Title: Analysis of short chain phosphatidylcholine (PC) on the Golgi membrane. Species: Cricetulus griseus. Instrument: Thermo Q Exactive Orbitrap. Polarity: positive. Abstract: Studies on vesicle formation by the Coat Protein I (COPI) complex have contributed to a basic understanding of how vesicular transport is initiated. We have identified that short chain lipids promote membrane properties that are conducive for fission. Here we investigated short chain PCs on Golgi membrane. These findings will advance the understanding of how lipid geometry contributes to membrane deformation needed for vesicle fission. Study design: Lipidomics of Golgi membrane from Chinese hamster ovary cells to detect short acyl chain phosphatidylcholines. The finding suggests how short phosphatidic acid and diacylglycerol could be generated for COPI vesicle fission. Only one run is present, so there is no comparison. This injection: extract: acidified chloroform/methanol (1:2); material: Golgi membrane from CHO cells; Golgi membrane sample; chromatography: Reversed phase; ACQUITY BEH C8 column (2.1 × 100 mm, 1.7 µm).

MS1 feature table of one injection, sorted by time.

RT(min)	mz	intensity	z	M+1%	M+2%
12.53	247.1689	3.8e5	-	-	-
12.56	626.4996	4.6e6	1	36	7
12.56	752.6220	1.7e6	1	29	-
12.56	378.9423	1.3e6	3	101	-
12.56	338.2744	4.9e5	-	-	-
12.56	580.2343	4.8e5	-	-	-
12.56	362.3025	4.5e5	-	-	-
12.56	585.3085	4.4e5	-	-	-
12.56	371.2213	3.8e5	-	-	-
12.56	399.2162	3.7e5	-	-	-
12.58	975.5848	2.8e6	1	41	19
12.58	350.3025	2.3e6	1	26	-
12.58	395.3128	2.1e6	1	31	-
12.58	694.4633	1.1e6	2	69	-
12.58	696.3801	8.5e5	-	-	-
12.58	717.2458	5.5e5	-	-	-
12.58	359.2213	4.0e5	-	-	-
12.58	668.3478	3.9e5	-	-	-
12.58	425.3224	3.7e5	-	-	-
12.60	659.7869	2.2e6	-	-	-
12.60	406.3282	8.1e5	-	-	-
12.60	281.2836	5.8e5	-	-	-
12.60	648.7972	5.3e5	-	-	-
12.60	736.4087	5.0e5	-	-	-
12.60	658.3138	4.0e5	-	-	-
12.60	686.3584	3.9e5	-	-	-
12.60	366.3060	3.8e5	-	-	-
12.63	657.8105	1.4e6	-	-	-
12.63	539.2556	1.3e6	1	29	-
12.63	652.3162	8.6e5	-	-	-
12.63	305.2446	8.5e5	-	-	-
12.63	326.3049	6.9e5	-	-	-
12.65	654.3761	2.2e6	-	-	-
12.65	635.2921	1.5e6	-	-	-
12.65	591.0425	1.3e6	3	88	-
12.65	525.1476	1.2e6	-	-	-
12.65	584.4507	1.0e6	-	-	-
12.65	300.2892	6.0e5	-	-	-
12.65	456.3311	5.5e5	-	-	-
12.67	661.2941	4.8e6	1	28	-
12.67	525.1592	3.0e6	-	-	-
12.67	985.4236	1.8e6	2	103	-
12.67	368.3156	1.8e6	2	42	-
12.67	976.9657	1.4e6	-	-	-
12.70	227.0463	1.2e6	-	-	-
12.70	351.1714	8.4e5	-	-	-
12.70	215.0886	3.4e5	-	-	-
12.72	698.3615	1.4e6	-	-	-
12.72	653.8864	8.7e5	-	-	-
12.72	260.9918	5.3e5	-	-	-
12.72	214.0836	4.6e5	-	-	-
12.75	636.8755	3.2e6	1	34	-
12.75	295.1089	5.2e5	-	-	-
12.75	390.7491	5.1e5	-	-	-
12.75	983.9477	4.5e5	-	-	-
12.77	638.3526	3.1e6	-	-	-
12.77	239.0464	2.2e6	-	-	-
12.77	710.3926	1.2e6	-	-	-
12.77	214.0947	6.1e5	-	-	-
12.77	654.7665	5.9e5	-	-	-
12.77	449.1480	5.2e5	-	-	-
12.79	637.7236	2.8e6	-	-	-
12.79	337.2709	2.4e6	-	-	-
12.79	697.3615	2.0e6	-	-	-
12.79	966.4455	1.5e6	-	-	-
12.79	986.4266	1.4e6	-	-	-
12.79	963.9655	1.3e6	-	-	-
12.79	654.8313	1.2e6	-	-	-
12.79	754.4194	1.1e6	-	-	-
12.79	526.1632	8.9e5	-	-	-
12.82	669.3316	5.0e6	-	-	-
12.84	656.8079	4.3e6	2	84	-
12.84	354.2998	2.6e6	2	43	-
12.84	691.3135	1.1e6	-	-	-
12.86	659.7871	2.4e6	-	-	-
12.86	401.3408	2.4e6	1	30	-
12.86	712.3712	9.0e5	-	-	-
12.86	662.2954	6.6e5	-	-	-
12.86	648.2951	6.2e5	-	-	-
12.89	744.4707	5.0e6	2	85	-
12.89	541.3523	3.1e6	1	38	-
12.89	695.3521	1.9e6	1	38	-
12.89	284.2944	1.4e6	1	22	-
12.89	696.3788	8.5e5	-	-	-
12.89	405.3337	8.3e5	-	-	-
12.89	717.2461	8.0e5	-	-	-
12.89	563.3353	7.4e5	-	-	-
12.89	558.3777	7.1e5	-	-	-
12.89	677.2610	5.6e5	-	-	-
12.89	410.3984	4.9e5	-	-	-
12.89	526.1516	4.5e5	-	-	-
12.89	379.2813	4.4e5	-	-	-
12.89	509.3444	4.2e5	-	-	-
12.91	964.4818	2.9e6	2	118	-
12.91	611.3267	2.1e6	1	38	-
12.91	343.3204	1.5e6	1	23	-
12.91	573.3104	1.4e6	1	39	-
12.91	980.9803	8.1e5	-	-	-
12.91	628.4795	6.2e5	-	-	-
12.91	491.2916	5.1e5	-	-	-
